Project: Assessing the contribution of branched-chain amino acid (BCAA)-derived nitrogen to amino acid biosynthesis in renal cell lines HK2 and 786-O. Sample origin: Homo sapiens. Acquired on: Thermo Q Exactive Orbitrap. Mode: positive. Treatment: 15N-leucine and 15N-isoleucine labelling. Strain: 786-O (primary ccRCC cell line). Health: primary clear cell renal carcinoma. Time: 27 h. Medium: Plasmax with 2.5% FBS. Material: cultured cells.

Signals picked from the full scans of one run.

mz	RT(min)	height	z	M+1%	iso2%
283.109	9.62	1.2e6	-	-	-
440.060	9.62	5.4e5	-	-	-
86.095	9.62	2.4e5	-	-	-
515.212	9.64	2.2e6	1	13	-
132.036	9.64	1.9e6	-	-	-
174.123	9.64	1.5e6	-	-	-
184.073	9.64	1.3e6	-	-	-
204.098	9.64	6.2e5	-	-	-
408.642	9.64	4.3e5	-	-	-
102.091	9.66	3.1e6	-	-	-
491.179	9.66	2.8e6	1	21	-
361.086	9.66	2.1e6	-	-	-
296.065	9.68	2.4e6	-	-	-
259.107	9.68	2.3e6	-	-	-
258.067	9.68	2.0e6	-	-	-
258.148	9.68	1.7e6	-	-	-
100.075	9.68	1.1e6	-	-	-
132.065	9.68	1.1e6	-	-	-
170.128	9.68	7.9e5	-	-	-
132.055	9.68	6.1e5	-	-	-
469.197	9.68	6.1e5	-	-	-
190.191	9.68	5.2e5	-	-	-
258.075	9.68	4.9e5	-	-	-
121.615	9.68	4.4e5	-	-	-
159.076	9.68	4.1e5	-	-	-
132.047	9.68	2.5e5	-	-	-
129.066	9.70	2.0e6	-	-	-
336.086	9.70	1.8e6	-	-	-
386.083	9.70	1.1e6	-	-	-
258.132	9.70	1.0e6	-	-	-
110.027	9.70	9.4e5	-	-	-
258.136	9.70	6.4e5	-	-	-
215.158	9.70	6.0e5	-	-	-
438.377	9.70	4.8e5	-	-	-
136.112	9.70	4.7e5	-	-	-
473.168	9.70	4.7e5	-	-	-
346.030	9.70	4.3e5	-	-	-
406.070	9.72	8.0e5	-	-	-
202.181	9.72	4.5e5	-	-	-
221.018	9.72	4.2e5	-	-	-
